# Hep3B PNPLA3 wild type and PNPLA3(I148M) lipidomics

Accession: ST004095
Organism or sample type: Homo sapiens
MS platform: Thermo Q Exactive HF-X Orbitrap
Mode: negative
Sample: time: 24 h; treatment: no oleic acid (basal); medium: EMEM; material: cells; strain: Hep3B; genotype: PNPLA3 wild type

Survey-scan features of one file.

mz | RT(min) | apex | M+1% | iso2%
722.591 | 16.69 | 1.3e5 | - | -
894.662 | 16.69 | 7.7e4 | 69 | -
297.243 | 16.69 | 5.0e4 | - | -
314.112 | 16.70 | 5.2e4 | - | -
498.153 | 16.70 | 4.6e4 | - | -
874.596 | 16.70 | 4.4e4 | - | -
269.212 | 16.70 | 4.4e4 | - | -
836.617 | 16.72 | 2.7e5 | 58 | 22
1030.870 | 16.72 | 4.3e4 | - | -
732.592 | 16.72 | 4.3e4 | - | -
940.671 | 16.73 | 2.4e5 | 59 | -
991.903 | 16.73 | 1.3e5 | 73 | -
1059.890 | 16.73 | 1.2e5 | 71 | 27
862.658 | 16.73 | 9.1e4 | 60 | 46
1001.842 | 16.73 | 6.0e4 | 89 | 56
705.577 | 16.73 | 5.8e4 | 62 | -
1126.852 | 16.73 | 4.4e4 | - | -
868.689 | 16.73 | 4.1e4 | - | -
826.678 | 16.75 | 2.4e5 | 54 | 17
786.658 | 16.75 | 1.1e5 | - | -
723.594 | 16.75 | 9.4e4 | - | -
812.585 | 16.75 | 4.8e4 | - | -
678.549 | 16.75 | 4.6e4 | - | -
778.638 | 16.76 | 8.0e4 | - | -
1049.638 | 16.76 | 7.9e4 | - | -
982.654 | 16.76 | 7.8e4 | - | -
758.608 | 16.78 | 1.7e5 | 43 | -
297.059 | 16.78 | 4.5e4 | - | -
766.540 | 16.78 | 4.1e4 | - | -
950.691 | 16.80 | 1.8e5 | 59 | 22
1182.809 | 16.80 | 9.1e4 | 77 | 30
900.654 | 16.80 | 6.4e4 | - | -
1117.625 | 16.80 | 5.9e4 | 55 | -
640.580 | 16.81 | 6.6e4 | - | -
1050.641 | 16.81 | 5.5e4 | - | -
836.699 | 16.81 | 5.4e4 | 47 | -
678.605 | 16.82 | 7.3e4 | 35 | -
780.582 | 16.84 | 2.8e5 | 52 | -
785.653 | 16.84 | 1.8e5 | - | -
981.650 | 16.84 | 1.5e5 | - | -
741.652 | 16.84 | 1.2e5 | 37 | -
752.641 | 16.84 | 1.1e5 | 30 | -
810.642 | 16.84 | 6.6e4 | - | -
975.634 | 16.84 | 5.6e4 | 52 | -
306.919 | 16.84 | 4.2e4 | - | -
212.965 | 16.84 | 4.0e4 | - | -
228.963 | 16.84 | 3.9e4 | - | -
718.636 | 16.85 | 3.4e5 | 47 | 13
786.625 | 16.85 | 2.4e5 | 61 | 15
297.153 | 16.85 | 1.2e5 | 19 | -
203.060 | 16.85 | 8.3e4 | - | -
809.638 | 16.85 | 7.6e4 | - | -
326.188 | 16.85 | 6.3e4 | - | -
728.642 | 16.87 | 5.2e4 | - | -
1083.763 | 16.89 | 1.5e5 | 75 | 27
1057.748 | 16.89 | 1.2e5 | 72 | 28
843.593 | 16.90 | 8.7e4 | - | -
824.618 | 16.92 | 8.7e4 | - | -
796.629 | 16.92 | 4.8e4 | - | -
274.977 | 16.92 | 4.5e4 | - | -
764.607 | 16.92 | 4.2e4 | - | -
808.624 | 16.92 | 4.1e4 | - | -
719.586 | 16.93 | 1.0e5 | - | -
894.620 | 16.93 | 6.0e4 | 49 | -
348.954 | 16.93 | 5.7e4 | - | -
249.032 | 16.93 | 4.1e4 | - | -
748.608 | 16.95 | 3.3e5 | 56 | 9
680.620 | 16.95 | 3.0e5 | 47 | 13
706.636 | 16.95 | 2.4e5 | 48 | 15
774.623 | 16.95 | 2.2e5 | 50 | 14
1194.810 | 16.95 | 1.6e5 | 67 | 26
697.612 | 16.95 | 4.4e4 | - | -
723.626 | 16.95 | 4.1e4 | - | -
936.671 | 16.95 | 4.0e4 | 48 | -
368.961 | 16.96 | 7.1e4 | - | -
1686.391 | 17.01 | 5.8e4 | - | -
385.939 | 17.01 | 4.5e4 | - | -
992.663 | 17.02 | 3.4e5 | 53 | 23
847.665 | 17.02 | 3.4e5 | - | -
232.986 | 17.02 | 1.9e5 | - | -
970.667 | 17.02 | 1.4e5 | 72 | -
872.695 | 17.02 | 1.4e5 | - | -
942.725 | 17.02 | 7.9e4 | - | -
941.657 | 17.02 | 6.5e4 | - | -
848.657 | 17.04 | 2.8e5 | 45 | -
747.616 | 17.04 | 2.0e5 | - | -
771.639 | 17.04 | 1.1e5 | 47 | -
986.647 | 17.04 | 9.1e4 | - | -
1060.650 | 17.04 | 8.6e4 | 80 | -
473.282 | 17.04 | 8.4e4 | - | -
713.538 | 17.04 | 5.7e4 | - | -
541.483 | 17.04 | 4.4e4 | - | -
243.160 | 17.04 | 4.0e4 | - | -
834.530 | 17.04 | 3.9e4 | - | -
766.618 | 17.05 | 2.1e5 | 56 | -
698.631 | 17.05 | 1.6e5 | 49 | -
876.645 | 17.05 | 1.6e5 | 47 | -
214.379 | 17.05 | 1.2e5 | - | -
481.332 | 17.05 | 7.0e4 | - | -
715.614 | 17.05 | 6.7e4 | - | -
329.233 | 17.05 | 5.5e4 | - | -
400.909 | 17.05 | 4.7e4 | - | -
203.941 | 17.05 | 4.6e4 | - | -
656.885 | 17.05 | 4.2e4 | - | -
861.594 | 17.05 | 3.9e4 | - | -
520.910 | 17.07 | 1.2e5 | - | -
778.655 | 17.07 | 7.7e4 | 72 | -
825.687 | 17.07 | 6.2e4 | - | -
229.144 | 17.07 | 4.7e4 | - | -
372.902 | 17.07 | 3.9e4 | - | -
228.905 | 17.08 | 2.2e5 | - | -
1411.902 | 17.08 | 1.1e5 | 101 | 39
1009.748 | 17.08 | 8.6e4 | 65 | -
983.732 | 17.08 | 7.5e4 | 79 | -
736.584 | 17.08 | 6.8e4 | - | -
1021.683 | 17.08 | 4.8e4 | 83 | -
206.942 | 17.08 | 4.6e4 | - | -
953.694 | 17.10 | 1.3e5 | 77 | -
920.676 | 17.10 | 7.5e4 | 53 | -
588.898 | 17.10 | 6.9e4 | - | -
778.611 | 17.10 | 6.5e4 | - | -
300.975 | 17.10 | 6.3e4 | - | -
847.688 | 17.11 | 1.7e5 | - | -
212.910 | 17.11 | 1.6e5 | - | -
452.923 | 17.11 | 1.0e5 | - | -
1224.819 | 17.11 | 4.9e4 | - | -
763.604 | 17.14 | 1.2e5 | - | -
848.694 | 17.16 | 6.7e4 | - | -
723.626 | 17.17 | 1.1e5 | 40 | -
696.608 | 17.19 | 1.0e5 | 47 | 31
668.621 | 17.20 | 3.4e5 | 43 | 12
736.611 | 17.20 | 2.9e5 | 49 | 14
705.576 | 17.23 | 5.6e4 | 37 | -
986.608 | 17.23 | 4.9e4 | 92 | -
1035.763 | 17.23 | 4.6e4 | - | -
888.670 | 17.25 | 2.7e5 | 66 | 35
918.618 | 17.25 | 1.9e5 | 55 | -
695.637 | 17.26 | 9.4e4 | - | -
917.650 | 17.26 | 7.3e4 | - | -
685.506 | 17.26 | 7.3e4 | 47 | -
1109.647 | 17.26 | 5.4e4 | - | -
1041.660 | 17.26 | 5.0e4 | - | -
440.419 | 17.26 | 4.8e4 | - | -
914.686 | 17.28 | 2.2e5 | 63 | -
876.642 | 17.28 | 2.0e5 | 73 | -
872.639 | 17.28 | 9.5e4 | 56 | -
629.443 | 17.28 | 5.7e4 | - | -
678.549 | 17.28 | 4.8e4 | - | -
991.657 | 17.28 | 4.6e4 | - | -
912.711 | 17.28 | 4.5e4 | - | -
973.671 | 17.29 | 8.1e4 | - | -
859.612 | 17.29 | 6.8e4 | - | -
610.561 | 17.29 | 4.8e4 | - | -
860.134 | 17.29 | 4.7e4 | - | -
849.661 | 17.31 | 1.6e5 | - | -
1131.641 | 17.31 | 1.5e5 | - | -
1029.869 | 17.31 | 1.3e5 | 29 | -
943.652 | 17.31 | 1.1e5 | 78 | -
1011.640 | 17.31 | 7.3e4 | - | -
1193.611 | 17.31 | 5.9e4 | 75 | -
852.394 | 17.31 | 4.8e4 | - | -
1125.852 | 17.31 | 4.8e4 | 66 | -
867.083 | 17.31 | 4.8e4 | - | -
1075.883 | 17.31 | 4.4e4 | - | -
991.902 | 17.32 | 2.0e5 | 71 | 28
1059.889 | 17.32 | 2.0e5 | 68 | 21
989.650 | 17.32 | 1.8e5 | 58 | -
1057.637 | 17.32 | 1.1e5 | 64 | -
1674.382 | 17.32 | 1.0e5 | 107 | 73
1125.623 | 17.32 | 9.7e4 | - | -
1001.842 | 17.32 | 9.3e4 | 65 | 46
820.645 | 17.32 | 8.9e4 | 55 | -
891.670 | 17.32 | 5.7e4 | - | -
1079.628 | 17.32 | 4.9e4 | - | -
1008.897 | 17.32 | 4.7e4 | - | -
214.923 | 17.32 | 4.7e4 | - | -
979.694 | 17.32 | 4.5e4 | - | -
757.647 | 17.32 | 4.4e4 | - | -
214.929 | 17.32 | 3.9e4 | - | -
780.635 | 17.34 | 2.9e5 | 36 | -
712.646 | 17.34 | 2.4e5 | 43 | -
481.332 | 17.34 | 8.2e4 | - | -
214.376 | 17.34 | 7.1e4 | - | -
868.606 | 17.34 | 6.1e4 | - | -
974.675 | 17.34 | 6.0e4 | 49 | -
1742.369 | 17.34 | 5.1e4 | 126 | -
736.582 | 17.34 | 4.9e4 | - | -
215.129 | 17.34 | 4.8e4 | - | -
1208.826 | 17.35 | 3.3e5 | 79 | 31
858.707 | 17.35 | 1.1e5 | - | -
1199.628 | 17.35 | 8.8e4 | 64 | -
911.706 | 17.35 | 5.5e4 | - | -
1012.649 | 17.35 | 5.4e4 | 52 | -
1042.662 | 17.35 | 5.1e4 | - | -
946.732 | 17.35 | 4.9e4 | - | -
664.625 | 17.37 | 2.1e5 | 66 | 19
732.614 | 17.37 | 1.1e5 | - | -
862.654 | 17.37 | 9.0e4 | 57 | -
1132.644 | 17.37 | 8.8e4 | 45 | -
876.685 | 17.37 | 8.7e4 | - | -
986.758 | 17.37 | 5.4e4 | - | -
1267.616 | 17.37 | 4.5e4 | - | -
766.658 | 17.37 | 4.3e4 | - | -
373.050 | 17.37 | 3.9e4 | - | -
634.614 | 17.38 | 3.1e5 | 38 | -
1063.654 | 17.38 | 2.5e5 | 63 | 25
985.637 | 17.38 | 5.9e4 | - | -
1080.637 | 17.38 | 5.4e4 | - | -
697.610 | 17.40 | 2.8e5 | 43 | 17
896.676 | 17.40 | 1.5e5 | 70 | -
1126.627 | 17.40 | 6.0e4 | - | -
964.701 | 17.40 | 5.1e4 | - | -
212.964 | 17.40 | 4.5e4 | - | -
1007.896 | 17.40 | 4.1e4 | - | -
826.634 | 17.41 | 2.8e5 | 48 | -
509.494 | 17.41 | 2.8e5 | 35 | -
668.621 | 17.41 | 1.6e5 | 53 | -
710.627 | 17.41 | 1.1e5 | 69 | -
945.728 | 17.41 | 8.8e4 | - | -
877.688 | 17.41 | 6.1e4 | - | -
794.596 | 17.41 | 5.7e4 | - | -
1110.648 | 17.41 | 4.3e4 | - | -
850.668 | 17.42 | 5.7e4 | - | -
795.590 | 17.44 | 5.5e4 | - | -
1097.860 | 17.44 | 4.2e4 | - | -
1378.107 | 17.46 | 1.5e5 | 87 | 42
662.610 | 17.47 | 8.8e4 | 47 | -
285.207 | 17.47 | 4.1e4 | - | -
764.604 | 17.49 | 6.7e4 | - | -
1290.153 | 17.49 | 6.1e4 | 89 | -
851.663 | 17.49 | 3.9e4 | - | -
870.704 | 17.52 | 3.4e5 | 57 | 16
782.612 | 17.52 | 4.1e4 | - | -
938.688 | 17.53 | 8.9e4 | 87 | 48
678.641 | 17.54 | 3.5e5 | 51 | 16
774.623 | 17.59 | 3.6e5 | 55 | 15
866.665 | 17.59 | 1.3e5 | - | -
1046.773 | 17.59 | 6.6e4 | 56 | -
723.626 | 17.59 | 4.9e4 | - | -
696.607 | 17.59 | 4.2e4 | - | -
778.638 | 17.60 | 5.6e4 | - | -
852.649 | 17.62 | 1.8e5 | 54 | -
814.635 | 17.63 | 7.2e4 | 57 | -
680.620 | 17.63 | 4.2e4 | - | -
710.622 | 17.65 | 2.3e5 | 56 | 42
737.642 | 17.65 | 1.7e5 | 56 | 13
300.096 | 17.65 | 1.4e5 | - | -
784.623 | 17.65 | 1.2e5 | 50 | -
674.645 | 17.65 | 1.1e5 | 44 | -
900.716 | 17.65 | 9.8e4 | 47 | -
834.629 | 17.65 | 7.1e4 | 61 | -
249.033 | 17.66 | 4.1e4 | - | -
241.996 | 17.68 | 1.0e5 | - | -
867.668 | 17.68 | 7.5e4 | 38 | -
642.597 | 17.68 | 5.4e4 | - | -
1004.769 | 17.68 | 3.9e4 | - | -
720.613 | 17.70 | 3.5e5 | 42 | 16
1085.780 | 17.70 | 8.9e4 | 73 | 34
738.584 | 17.71 | 4.1e4 | - | -
682.636 | 17.73 | 2.1e5 | 52 | 12
750.624 | 17.73 | 2.0e5 | 59 | -
864.651 | 17.73 | 5.6e4 | 56 | -
985.749 | 17.74 | 1.4e5 | 64 | 23
1011.764 | 17.76 | 3.3e5 | 66 | 25
348.954 | 17.76 | 5.1e4 | - | -
1037.780 | 17.77 | 2.3e5 | 63 | 24
786.639 | 17.77 | 9.0e4 | 46 | -
1367.900 | 17.79 | 6.2e4 | 66 | -
234.929 | 17.81 | 8.9e4 | - | -
839.619 | 17.81 | 4.4e4 | - | -
204.940 | 17.82 | 1.1e5 | - | -
230.931 | 17.82 | 8.3e4 | - | -
202.939 | 17.82 | 7.9e4 | - | -
721.586 | 17.82 | 4.8e4 | - | -
875.714 | 17.82 | 4.7e4 | - | -
536.884 | 17.82 | 4.3e4 | - | -
214.381 | 17.84 | 1.0e5 | - | -
203.941 | 17.84 | 5.0e4 | - | -
668.612 | 17.84 | 4.2e4 | - | -
747.629 | 17.85 | 2.8e5 | - | -
523.510 | 17.85 | 2.0e5 | - | -
1334.245 | 17.85 | 1.8e5 | 89 | 69
694.971 | 17.85 | 1.5e5 | - | -
452.923 | 17.85 | 1.4e5 | - | -
694.293 | 17.85 | 1.2e5 | - | -
854.664 | 17.85 | 1.1e5 | - | -
700.003 | 17.85 | 9.7e4 | - | -
588.898 | 17.85 | 9.1e4 | - | -
689.331 | 17.85 | 8.2e4 | - | -
513.451 | 17.85 | 6.0e4 | - | -
567.536 | 17.85 | 5.6e4 | - | -
762.231 | 17.85 | 5.6e4 | - | -
728.558 | 17.85 | 5.5e4 | - | -
582.880 | 17.85 | 5.3e4 | - | -
204.970 | 17.85 | 5.2e4 | - | -
756.521 | 17.85 | 3.9e4 | - | -
780.672 | 17.87 | 2.1e5 | 50 | -
1344.272 | 17.87 | 1.8e5 | 101 | -
852.650 | 17.87 | 7.1e4 | - | -
400.909 | 17.87 | 7.0e4 | - | -
311.223 | 17.87 | 4.8e4 | - | -
230.986 | 17.87 | 3.9e4 | - | -
302.828 | 17.88 | 5.4e4 | - | -
952.707 | 17.90 | 2.5e5 | 57 | 20
446.906 | 17.90 | 9.7e4 | - | -
941.696 | 17.90 | 5.2e4 | - | -
889.674 | 17.90 | 4.2e4 | - | -
1393.914 | 17.91 | 1.3e5 | 126 | -
514.893 | 17.91 | 5.8e4 | - | -
750.625 | 17.93 | 5.3e4 | - | -
656.885 | 17.93 | 4.7e4 | - | -
1311.124 | 17.93 | 4.5e4 | - | -
297.059 | 17.93 | 4.3e4 | - | -
236.930 | 17.94 | 1.2e5 | - | -
722.663 | 17.97 | 4.6e4 | - | -
790.650 | 17.97 | 4.3e4 | - | -
770.574 | 17.99 | 5.8e4 | - | -
520.910 | 18.00 | 2.2e5 | - | -
314.112 | 18.00 | 4.1e4 | - | -
248.888 | 18.00 | 4.1e4 | - | -
843.592 | 18.04 | 1.0e5 | - | -
1444.936 | 18.04 | 5.3e4 | - | -
896.636 | 18.04 | 4.8e4 | - | -
720.651 | 18.05 | 2.9e5 | 49 | -
788.639 | 18.05 | 2.6e5 | 47 | -
1317.886 | 18.05 | 4.8e4 | - | -
248.948 | 18.05 | 4.2e4 | - | -
275.076 | 18.05 | 3.9e4 | - | -
720.590 | 18.07 | 4.9e4 | - | -
734.667 | 18.07 | 4.5e4 | 51 | -
776.639 | 18.08 | 2.4e5 | - | -
368.961 | 18.08 | 9.8e4 | - | -
698.623 | 18.08 | 5.0e4 | - | -
1039.903 | 18.08 | 4.9e4 | 76 | -
1107.890 | 18.08 | 4.4e4 | 69 | -
1365.884 | 18.08 | 4.2e4 | 93 | -
782.611 | 18.08 | 4.0e4 | - | -
1343.901 | 18.12 | 3.4e5 | 86 | -
1470.951 | 18.13 | 4.9e4 | - | -
666.641 | 18.15 | 1.2e5 | 40 | -
734.630 | 18.15 | 6.7e4 | - | -
686.623 | 18.15 | 4.2e4 | - | -
764.639 | 18.16 | 3.1e5 | 44 | 12
1420.935 | 18.16 | 1.7e5 | - | -
878.664 | 18.16 | 7.2e4 | 64 | -
684.456 | 18.16 | 6.8e4 | 77 | -
1391.899 | 18.18 | 1.9e5 | 84 | -
1459.884 | 18.18 | 6.8e4 | 89 | 47
795.588 | 18.21 | 3.9e4 | - | -
763.604 | 18.22 | 1.2e5 | - | -
748.617 | 18.22 | 4.1e4 | - | -
524.513 | 18.27 | 7.8e4 | - | -
1479.886 | 18.27 | 4.1e4 | - | -
1417.915 | 18.29 | 3.1e5 | 96 | 69
1485.903 | 18.29 | 1.1e5 | 82 | 47
1553.890 | 18.29 | 6.6e4 | 70 | 49
697.463 | 18.30 | 1.1e5 | 97 | -
698.623 | 18.30 | 1.1e5 | 39 | 43
1029.872 | 18.30 | 6.9e4 | - | -
662.646 | 18.30 | 6.0e4 | - | -
1467.931 | 18.30 | 4.2e4 | 90 | -
713.537 | 18.32 | 5.3e4 | - | -
248.890 | 18.32 | 4.1e4 | - | -
1445.946 | 18.33 | 2.4e5 | 90 | -
696.652 | 18.35 | 2.7e5 | 49 | 15
764.640 | 18.35 | 1.1e5 | 65 | -
1357.916 | 18.35 | 9.0e4 | 78 | -
1579.904 | 18.38 | 6.8e4 | 75 | -
1443.930 | 18.39 | 2.9e5 | 92 | -
710.471 | 18.39 | 1.0e5 | 93 | -
1013.780 | 18.41 | 9.1e4 | 67 | 29
706.672 | 18.41 | 7.7e4 | - | -
841.627 | 18.41 | 4.0e4 | - | -
1472.966 | 18.42 | 1.1e5 | - | -
1511.917 | 18.42 | 8.4e4 | 110 | 35
649.513 | 18.42 | 5.9e4 | - | -
1039.795 | 18.44 | 1.6e5 | 68 | 27
955.710 | 18.44 | 4.9e4 | - | -
1383.933 | 18.45 | 2.3e5 | 83 | 36
214.381 | 18.45 | 5.4e4 | - | -
1405.914 | 18.45 | 4.7e4 | 94 | -
297.243 | 18.45 | 4.5e4 | - | -
794.724 | 18.45 | 4.2e4 | - | -
748.683 | 18.47 | 6.7e4 | - | -
818.725 | 18.47 | 4.8e4 | 66 | -
820.741 | 18.48 | 9.3e4 | 41 | -
210.884 | 18.48 | 5.1e4 | - | -
248.885 | 18.48 | 4.2e4 | - | -
537.525 | 18.50 | 2.5e5 | 39 | -
888.726 | 18.50 | 2.2e5 | 39 | -
1469.946 | 18.50 | 1.4e5 | 91 | -
1450.974 | 18.50 | 1.3e5 | - | -
713.620 | 18.50 | 9.3e4 | - | -
248.945 | 18.50 | 7.0e4 | - | -
1537.931 | 18.50 | 4.9e4 | 102 | 50
812.585 | 18.50 | 4.6e4 | - | -
385.939 | 18.51 | 6.1e4 | - | -
1605.919 | 18.51 | 4.5e4 | 65 | -
846.755 | 18.51 | 4.4e4 | - | -
249.035 | 18.51 | 4.4e4 | - | -
